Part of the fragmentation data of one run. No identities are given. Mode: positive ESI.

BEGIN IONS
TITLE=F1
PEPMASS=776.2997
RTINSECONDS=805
167.081 17
223.099 30
225.079 14
285.053 21
299.109 52
300.108 16
301.110 7
303.077 8
341.072 10
355.126 100
356.128 39
357.123 17
359.085 47
360.088 15
361.080 8
371.160 39
372.162 10
373.143 14
429.160 21
430.155 8
431.156 7
445.193 9
END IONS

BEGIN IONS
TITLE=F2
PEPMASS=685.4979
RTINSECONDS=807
109.077 60
182.119 57
225.070 64
233.054 60
290.082 53
328.080 53
355.155 74
360.081 100
423.391 56
429.142 56
435.146 76
495.291 52
496.354 88
497.354 78
553.418 75
607.487 61
609.492 96
610.492 79
665.565 55
682.432 76
683.619 69
683.663 61
END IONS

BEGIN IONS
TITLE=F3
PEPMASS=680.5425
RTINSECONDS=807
209.117 4
265.144 4
279.245 3
383.197 9
423.283 3
439.271 18
440.276 11
495.342 86
496.349 30
497.352 9
551.414 100
552.418 41
553.423 4
591.386 3
607.487 79
608.495 24
609.495 5
663.559 35
664.563 27
665.537 6
677.518 5
678.558 4
END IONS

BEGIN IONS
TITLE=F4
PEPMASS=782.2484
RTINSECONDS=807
223.101 35
224.104 33
225.090 35
285.051 21
299.121 43
300.110 64
301.111 35
303.085 21
355.129 82
356.124 93
357.120 100
358.127 63
359.089 58
361.094 39
362.087 18
372.158 18
373.155 41
429.153 18
430.167 17
431.155 36
779.269 55
780.280 49
END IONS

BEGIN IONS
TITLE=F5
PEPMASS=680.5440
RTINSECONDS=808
97.116 3
113.077 3
205.187 3
255.159 3
327.122 3
379.276 3
383.198 7
439.272 30
495.342 100
496.349 34
497.353 8
551.415 87
552.419 44
553.419 8
607.485 70
608.492 39
609.483 6
663.562 53
664.563 25
665.557 8
677.378 3
678.524 4
END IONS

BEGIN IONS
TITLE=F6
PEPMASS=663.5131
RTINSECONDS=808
195.103 6
233.205 6
251.154 8
267.096 7
302.192 8
321.197 6
326.141 6
339.259 6
369.224 6
383.211 11
439.271 36
495.340 100
496.344 21
551.417 55
552.378 8
553.408 6
563.489 7
607.474 30
608.483 15
661.341 7
661.561 12
663.521 10
END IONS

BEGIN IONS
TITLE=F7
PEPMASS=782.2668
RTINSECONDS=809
167.081 30
223.100 44
224.092 36
287.057 33
299.104 81
300.105 74
301.104 76
355.121 77
356.118 79
357.121 63
358.118 52
359.107 41
360.068 27
361.074 78
363.084 44
371.155 53
373.147 30
430.142 35
432.159 36
495.351 40
779.278 100
780.265 56
END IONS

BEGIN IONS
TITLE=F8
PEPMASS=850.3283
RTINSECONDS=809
167.081 22
207.065 10
223.098 32
224.098 11
225.073 10
239.134 16
285.054 18
298.132 11
299.111 53
355.126 100
356.124 45
357.122 38
359.081 31
360.094 17
371.159 36
373.137 23
429.159 29
430.155 13
431.149 19
432.166 16
445.189 13
446.198 11
END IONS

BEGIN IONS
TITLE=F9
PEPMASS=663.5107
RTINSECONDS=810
195.106 6
229.142 6
254.039 6
255.172 8
383.202 15
384.214 10
406.424 6
439.268 35
440.268 13
447.364 7
467.246 6
495.344 100
496.344 37
497.350 9
498.351 6
551.416 76
552.427 31
595.526 7
607.487 44
608.484 19
660.626 7
661.557 7
END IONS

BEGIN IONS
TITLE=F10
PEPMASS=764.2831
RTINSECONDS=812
167.082 49
225.078 21
239.133 49
240.134 38
241.129 42
281.094 24
299.107 100
300.108 78
301.106 86
302.106 28
347.031 28
355.125 25
357.124 35
359.086 42
360.086 42
361.082 54
362.088 30
417.101 39
418.101 22
431.156 26
505.183 28
506.187 25
END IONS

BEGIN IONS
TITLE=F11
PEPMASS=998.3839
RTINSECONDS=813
167.081 10
223.098 6
239.137 8
281.092 7
285.051 6
297.119 5
299.113 17
300.110 10
355.125 100
356.124 18
357.122 14
358.118 5
359.081 39
360.077 6
371.157 43
372.162 15
373.145 13
429.157 20
430.151 13
431.155 10
445.191 12
446.183 7
END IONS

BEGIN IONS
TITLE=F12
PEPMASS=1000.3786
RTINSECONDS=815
167.081 16
223.098 18
225.081 14
285.054 18
299.108 24
300.113 17
301.107 11
303.065 14
355.126 100
356.124 25
357.126 21
359.089 40
360.084 22
371.157 50
372.157 28
373.154 15
429.155 29
430.149 14
431.157 10
445.196 21
446.189 11
447.187 12
END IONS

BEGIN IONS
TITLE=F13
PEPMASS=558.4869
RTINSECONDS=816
107.104 27
111.061 27
114.072 26
132.089 25
161.117 64
209.067 22
225.084 22
226.090 24
255.066 22
273.116 23
280.270 25
287.064 24
301.188 23
315.048 25
319.207 22
322.287 100
325.361 26
329.180 25
340.299 45
341.288 27
358.321 52
359.316 23
END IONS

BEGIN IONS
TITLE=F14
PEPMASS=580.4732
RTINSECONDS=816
190.038 54
202.124 45
247.110 57
267.228 57
275.272 50
282.330 56
298.183 67
307.135 51
317.118 47
379.222 46
380.301 100
381.290 54
447.340 50
447.382 46
451.343 63
452.111 45
475.552 45
487.275 51
502.456 48
533.298 48
577.460 46
578.737 47
END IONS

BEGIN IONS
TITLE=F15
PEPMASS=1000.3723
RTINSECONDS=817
225.079 12
285.060 13
297.132 17
298.131 9
299.104 49
304.075 11
355.125 100
356.122 21
357.125 35
359.088 49
360.088 10
371.165 48
372.156 11
373.133 11
373.154 12
429.157 43
430.120 10
430.160 18
445.188 29
446.194 10
503.175 11
651.352 10
END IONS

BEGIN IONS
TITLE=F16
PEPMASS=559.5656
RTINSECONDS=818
97.113 50
114.077 64
131.027 52
132.086 47
177.150 58
209.114 51
223.136 47
267.125 44
268.243 51
303.240 47
304.174 42
307.686 45
312.324 64
322.282 45
328.080 43
357.107 43
368.274 59
384.216 48
405.173 72
442.291 54
557.327 44
557.519 100
END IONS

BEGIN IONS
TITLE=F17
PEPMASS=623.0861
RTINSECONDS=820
101.087 9
211.073 9
261.034 12
290.972 17
315.255 9
332.004 19
350.069 10
374.139 11
394.037 24
395.024 10
412.240 10
414.037 12
416.034 17
423.236 14
456.056 9
458.046 11
476.066 18
478.065 41
540.089 100
541.082 10
558.101 19
603.612 9
END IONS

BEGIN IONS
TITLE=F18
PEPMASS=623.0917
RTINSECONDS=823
142.029 10
161.048 8
245.964 8
248.071 8
267.985 13
287.063 8
343.279 9
354.006 21
394.038 16
414.034 14
416.067 14
456.047 12
458.051 9
476.071 15
476.167 9
477.066 9
478.064 27
503.365 11
540.094 100
541.099 34
558.114 25
621.524 13
END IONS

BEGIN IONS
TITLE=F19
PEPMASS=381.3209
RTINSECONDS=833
112.091 33
147.026 14
157.157 11
168.122 10
180.130 33
182.141 18
197.144 10
204.174 11
209.112 12
217.080 10
234.153 38
235.152 12
236.156 14
263.181 13
263.208 22
279.215 62
291.215 77
292.214 12
336.283 100
337.287 32
379.278 13
379.338 17
END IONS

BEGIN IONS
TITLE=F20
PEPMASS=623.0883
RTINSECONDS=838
155.976 16
176.097 15
216.951 15
256.957 15
305.150 15
342.122 15
353.002 20
354.010 22
374.026 16
394.028 21
398.184 15
417.043 21
456.062 37
457.132 18
458.179 18
476.063 32
478.061 49
540.089 100
541.086 34
558.091 54
620.498 15
621.491 21
END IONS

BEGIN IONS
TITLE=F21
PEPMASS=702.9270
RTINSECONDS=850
158.988 19
226.987 100
227.992 5
294.984 6
362.981 16
430.979 7
END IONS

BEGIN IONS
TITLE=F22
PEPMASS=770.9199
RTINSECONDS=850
158.987 14
226.986 100
227.991 3
294.989 6
362.982 21
430.979 20
END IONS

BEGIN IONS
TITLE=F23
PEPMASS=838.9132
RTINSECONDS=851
158.987 10
226.987 100
227.991 3
294.987 7
362.981 33
430.983 35
498.983 4
566.977 5
END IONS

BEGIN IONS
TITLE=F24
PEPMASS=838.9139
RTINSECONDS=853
158.987 14
226.987 100
227.993 6
294.985 11
362.984 52
430.980 33
432.980 2
498.981 7
566.977 5
634.994 2
END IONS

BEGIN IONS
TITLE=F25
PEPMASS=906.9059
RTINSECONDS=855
149.042 3
158.989 10
164.037 4
226.986 100
242.971 4
244.966 4
248.027 3
294.980 11
298.064 4
352.950 4
356.122 5
362.983 48
402.890 3
430.982 44
431.998 3
432.983 6
498.974 20
501.023 3
576.589 3
634.959 5
635.015 4
796.969 3
END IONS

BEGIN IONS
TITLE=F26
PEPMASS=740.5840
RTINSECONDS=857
109.118 12
120.984 39
164.035 100
210.035 9
226.992 15
265.296 16
291.267 9
441.300 10
575.595 29
576.599 14
577.609 53
578.611 29
597.582 16
598.596 12
599.602 54
600.599 22
603.628 19
691.616 9
696.563 9
697.593 23
698.572 12
738.619 24
END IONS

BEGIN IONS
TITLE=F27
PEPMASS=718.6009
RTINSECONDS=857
95.096 6
97.115 3
103.138 3
109.119 7
111.133 3
121.117 6
135.136 4
151.173 4
181.187 2
219.248 3
239.278 5
247.281 3
265.293 8
280.302 3
308.342 5
339.354 2
413.271 3
575.592 36
576.600 17
577.609 100
578.610 37
579.623 7
END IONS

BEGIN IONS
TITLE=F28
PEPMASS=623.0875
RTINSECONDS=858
207.000 6
269.988 8
288.974 7
289.984 8
291.987 9
330.015 7
332.009 13
352.016 14
352.995 5
354.005 7
394.031 36
414.043 16
416.037 14
456.059 15
458.059 9
476.070 24
477.066 5
478.061 40
479.049 5
540.089 100
541.094 10
558.105 51
END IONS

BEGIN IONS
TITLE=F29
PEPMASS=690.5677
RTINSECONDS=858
121.122 5
123.134 10
127.166 4
129.125 5
163.174 5
207.246 5
208.107 5
237.251 7
239.270 12
280.064 4
280.300 9
282.323 17
297.140 4
311.308 7
313.322 12
454.369 7
528.291 6
547.548 6
549.577 100
550.573 38
551.587 77
552.597 13
END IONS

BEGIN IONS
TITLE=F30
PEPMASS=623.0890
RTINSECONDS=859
269.976 7
274.972 6
287.992 5
289.990 5
291.982 8
332.006 17
334.003 6
352.021 10
374.029 6
394.035 22
396.027 6
414.037 16
416.042 11
456.056 18
458.054 9
476.065 20
478.063 42
479.062 6
540.091 100
541.097 11
558.102 32
559.101 7
END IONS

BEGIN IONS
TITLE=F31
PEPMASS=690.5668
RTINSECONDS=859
97.116 4
109.126 4
111.135 5
121.117 5
123.132 6
125.156 5
135.136 4
137.158 10
141.178 4
154.147 4
237.260 13
239.276 12
243.256 4
280.304 12
313.330 8
378.269 4
547.564 6
549.571 100
550.579 31
551.592 66
552.593 17
663.543 5
END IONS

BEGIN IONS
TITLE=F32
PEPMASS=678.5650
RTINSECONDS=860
137.163 7
163.175 6
176.049 5
195.147 6
199.059 6
216.962 6
234.193 5
239.277 7
254.153 6
268.304 10
277.056 8
284.152 6
288.237 6
299.303 7
399.127 6
437.253 5
471.031 6
535.559 22
536.557 8
537.574 100
538.580 31
539.570 9
END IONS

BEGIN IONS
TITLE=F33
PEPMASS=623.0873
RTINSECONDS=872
205.005 4
247.969 5
269.977 6
289.988 10
290.974 4
291.984 5
332.005 13
352.015 8
354.011 4
374.017 6
394.033 21
396.028 7
414.047 16
416.036 15
456.059 27
458.057 7
476.064 20
478.063 45
479.065 7
540.091 100
541.090 12
558.104 33
END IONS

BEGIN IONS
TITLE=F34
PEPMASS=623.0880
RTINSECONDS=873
126.013 5
269.982 5
287.993 6
289.986 6
290.975 7
311.993 6
330.009 4
332.005 14
352.013 8
354.010 6
374.023 5
394.031 23
396.031 5
414.039 16
416.035 15
456.060 15
458.059 5
476.068 21
478.065 43
540.090 100
541.092 13
558.103 32
END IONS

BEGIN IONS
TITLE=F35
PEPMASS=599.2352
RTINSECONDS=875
129.125 7
130.071 11
132.129 7
152.074 7
210.102 8
214.123 11
239.216 7
240.113 7
264.076 8
295.138 100
313.152 8
323.136 8
329.198 6
341.151 13
355.042 6
386.090 7
394.038 9
404.192 7
464.102 7
467.268 6
489.071 8
579.335 8
END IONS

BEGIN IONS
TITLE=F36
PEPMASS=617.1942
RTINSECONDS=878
155.050 27
176.097 31
180.010 30
192.096 26
204.136 29
208.094 100
238.115 44
274.130 23
281.157 29
326.101 30
335.216 24
392.116 23
414.033 27
416.040 28
424.179 35
456.064 23
458.070 24
476.052 32
478.058 46
533.195 31
540.099 61
563.194 24
END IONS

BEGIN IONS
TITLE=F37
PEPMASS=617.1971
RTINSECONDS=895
114.077 36
176.098 41
208.093 100
220.092 35
238.104 66
239.118 34
243.078 50
256.113 33
289.033 26
289.088 44
326.098 72
338.102 30
352.018 38
394.025 39
396.037 28
416.035 26
476.078 49
478.058 27
533.180 90
540.094 74
552.296 26
556.336 27
END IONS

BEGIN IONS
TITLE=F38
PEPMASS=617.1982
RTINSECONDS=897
148.025 32
177.063 44
208.092 100
210.109 38
226.108 22
238.110 77
245.097 24
256.123 30
274.137 23
289.075 47
291.082 25
298.118 28
326.102 32
414.035 25
416.031 42
456.052 32
476.070 36
478.056 47
533.185 76
534.190 30
540.088 82
558.099 48
END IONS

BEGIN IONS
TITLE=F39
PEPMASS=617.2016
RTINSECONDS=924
117.073 25
164.091 25
193.078 24
208.093 44
238.108 43
245.147 32
260.147 23
289.090 34
290.085 24
329.702 26
353.026 23
367.213 30
394.047 23
413.945 24
436.149 26
477.257 29
478.059 97
479.054 25
533.181 45
540.093 100
548.610 23
558.114 78
END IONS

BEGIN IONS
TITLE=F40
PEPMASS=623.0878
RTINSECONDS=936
126.010 4
274.976 4
287.991 4
289.988 8
290.973 5
291.986 5
311.997 6
330.010 4
332.007 14
352.017 8
354.008 7
394.035 27
414.042 14
416.041 15
456.062 21
458.058 7
476.070 26
478.066 42
479.065 6
540.093 100
541.092 11
558.108 35
END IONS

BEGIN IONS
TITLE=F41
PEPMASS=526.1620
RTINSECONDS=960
97.041 6
102.066 7
109.049 8
136.094 7
146.098 7
152.081 100
156.100 7
176.086 20
194.104 12
201.164 7
236.042 6
248.130 6
278.151 7
278.948 7
280.144 5
292.186 6
296.147 12
314.160 33
315.172 9
316.162 5
409.405 6
451.746 5
END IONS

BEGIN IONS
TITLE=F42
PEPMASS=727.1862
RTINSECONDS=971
135.054 4
152.081 100
152.145 4
153.084 5
199.090 4
202.140 4
204.119 5
243.172 5
260.158 4
295.189 4
364.125 38
365.132 12
428.068 4
433.726 4
468.273 5
540.084 6
569.346 5
595.355 5
622.129 7
644.908 5
657.677 5
676.962 5
END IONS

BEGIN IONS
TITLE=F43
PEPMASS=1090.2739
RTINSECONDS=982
113.072 5
152.081 31
295.173 6
310.050 5
364.123 100
365.132 23
366.124 11
386.099 9
387.109 11
622.127 5
634.564 5
673.220 6
727.240 13
728.252 14
731.417 5
765.201 7
772.156 5
780.172 5
873.541 5
899.178 5
943.315 6
989.380 5
END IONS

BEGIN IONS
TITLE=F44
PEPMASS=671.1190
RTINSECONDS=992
97.043 11
112.068 11
120.988 10
138.082 5
140.091 6
152.079 13
209.117 8
211.075 5
230.175 6
235.034 11
289.203 5
304.075 8
307.070 5
313.147 6
347.080 100
348.090 11
400.135 5
421.143 5
557.750 5
596.337 7
622.130 17
623.131 15
END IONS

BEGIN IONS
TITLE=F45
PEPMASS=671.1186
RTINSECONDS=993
112.069 4
112.096 6
120.991 11
136.084 8
152.083 19
170.109 4
222.075 4
235.035 8
249.144 5
272.077 5
304.065 7
334.185 4
347.084 100
348.081 19
348.123 4
349.096 4
376.018 4
396.014 4
479.100 4
518.146 5
622.120 4
623.142 6
END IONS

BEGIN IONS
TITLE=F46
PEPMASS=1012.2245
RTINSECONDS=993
152.081 53
153.086 8
227.085 6
256.117 5
293.268 6
314.134 5
325.098 4
347.078 11
364.124 100
365.124 11
366.126 4
369.071 5
386.110 16
479.098 7
569.304 5
575.093 7
596.187 4
639.238 4
687.129 17
688.738 5
731.863 7
878.064 5
END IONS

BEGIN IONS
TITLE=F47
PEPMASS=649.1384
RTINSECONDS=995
97.045 100
97.069 6
98.050 4
113.054 9
113.085 6
151.104 5
152.104 8
155.062 4
213.051 31
214.052 5
227.103 23
243.168 5
260.118 4
286.194 5
306.094 5
325.093 24
413.690 4
519.111 4
547.282 5
588.640 5
620.329 4
622.125 7
END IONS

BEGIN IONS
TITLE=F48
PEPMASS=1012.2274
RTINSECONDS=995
152.080 100
153.082 10
154.100 7
189.108 6
199.082 7
260.130 7
266.192 8
314.167 6
347.071 10
363.064 6
364.123 100
365.119 13
366.126 7
367.145 7
414.262 6
479.060 7
500.178 8
525.632 7
553.271 6
583.269 8
687.127 47
733.028 6
END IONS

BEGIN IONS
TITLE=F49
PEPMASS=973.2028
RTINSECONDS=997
97.045 26
152.081 7
168.085 4
178.088 5
181.058 3
195.037 5
213.050 19
227.102 6
325.097 100
326.100 9
347.083 5
364.123 11
365.122 3
422.282 4
520.125 4
538.160 4
587.183 4
590.632 4
649.074 4
649.187 14
711.108 4
784.046 4
END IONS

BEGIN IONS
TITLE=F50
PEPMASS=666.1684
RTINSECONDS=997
97.045 60
112.070 6
113.054 12
152.079 7
171.108 10
213.047 24
227.112 12
311.137 6
325.098 46
327.998 4
347.071 5
356.985 6
369.063 7
453.108 4
454.244 5
477.002 5
535.264 5
542.629 4
558.120 9
622.010 5
622.134 100
623.138 14
END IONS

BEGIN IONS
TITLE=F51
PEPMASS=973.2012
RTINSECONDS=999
97.044 20
113.071 4
136.084 4
152.082 3
166.105 3
197.054 3
213.052 21
224.113 3
227.107 9
240.121 3
257.167 4
274.115 3
325.095 100
326.099 20
347.083 11
364.140 3
537.207 3
555.212 4
649.175 11
650.206 4
749.383 3
783.988 3
END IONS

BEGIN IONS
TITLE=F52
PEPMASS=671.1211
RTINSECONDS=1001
97.042 4
112.068 4
119.027 5
120.986 4
136.084 5
152.080 11
153.088 3
235.037 9
249.090 4
267.090 2
304.065 2
347.081 100
348.081 10
381.056 2
384.164 2
508.793 2
622.120 4
624.139 3
END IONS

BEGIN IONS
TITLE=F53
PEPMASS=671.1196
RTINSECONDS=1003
119.030 5
120.984 3
152.082 11
235.030 6
267.095 4
304.082 3
347.082 100
348.083 12
349.083 3
622.120 3
623.132 4
END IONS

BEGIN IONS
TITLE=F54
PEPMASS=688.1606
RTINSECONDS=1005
97.044 6
110.051 5
152.080 100
153.087 14
178.964 5
194.093 5
251.013 4
254.128 7
267.011 5
269.013 7
270.974 10
296.151 6
338.708 5
347.082 5
363.049 11
364.121 18
366.158 7
381.068 25
399.082 16
400.018 5
427.005 5
570.669 5
END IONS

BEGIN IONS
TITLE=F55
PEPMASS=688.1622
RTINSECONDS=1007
152.083 100
153.086 7
165.021 6
254.126 5
314.165 6
325.092 6
347.086 8
363.052 14
364.121 21
365.128 6
381.061 23
387.135 7
399.072 21
449.734 8
457.002 6
461.048 6
479.058 14
480.993 6
546.308 6
571.766 5
624.130 8
628.029 6
END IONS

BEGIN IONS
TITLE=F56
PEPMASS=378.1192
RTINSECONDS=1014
132.050 6
135.054 8
136.953 21
142.110 7
149.072 5
152.061 8
152.081 9
154.971 6
160.099 5
166.100 100
167.108 9
172.976 5
174.058 5
174.141 7
176.103 6
179.097 5
190.997 17
192.125 5
211.051 5
254.126 8
END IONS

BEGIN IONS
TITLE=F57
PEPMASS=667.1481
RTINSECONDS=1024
102.907 4
112.061 6
134.080 4
152.080 29
165.158 6
325.096 9
395.931 6
486.134 5
486.930 5
491.687 5
504.928 6
622.129 100
623.138 12
END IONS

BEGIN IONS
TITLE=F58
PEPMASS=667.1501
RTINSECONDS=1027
97.046 6
112.072 5
152.088 13
174.064 4
210.011 5
213.045 4
268.962 4
314.173 4
337.235 5
396.049 6
435.133 4
478.071 6
491.895 4
513.835 4
538.783 4
540.085 10
561.319 4
582.435 5
622.128 100
622.241 5
623.127 11
624.129 4
END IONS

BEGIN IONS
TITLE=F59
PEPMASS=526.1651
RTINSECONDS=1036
135.052 16
152.082 100
153.082 11
154.067 5
160.134 5
165.013 6
174.058 5
176.082 17
194.102 11
195.119 9
202.102 5
218.099 6
230.113 9
256.934 7
261.125 5
278.135 26
296.159 6
314.160 44
315.129 5
315.173 7
321.090 8
426.916 5
END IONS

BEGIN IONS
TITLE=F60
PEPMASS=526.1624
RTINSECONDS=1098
99.007 4
110.093 8
117.073 4
152.082 100
157.140 4
165.020 5
176.083 9
177.095 4
194.096 10
213.050 12
218.109 4
255.839 4
257.119 5
278.137 8
296.147 18
314.160 28
315.162 6
335.217 4
344.191 4
347.214 4
380.177 4
461.087 4
END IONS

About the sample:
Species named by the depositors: Colostethus panamansis
Instrument: maXis
Study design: Bacterial isolates cultured from the skin of Panamanian rocket frogs were extracted and profiled by LC-MS/MS to map metabolites onto a 3D frog model. Isolates come from dorsal and ventral body regions of four frogs. Controls include an R2A medium blank and pure compounds.
Extract: ethyl acetate
Medium: R2A broth
Setting: dorsal skin
Study: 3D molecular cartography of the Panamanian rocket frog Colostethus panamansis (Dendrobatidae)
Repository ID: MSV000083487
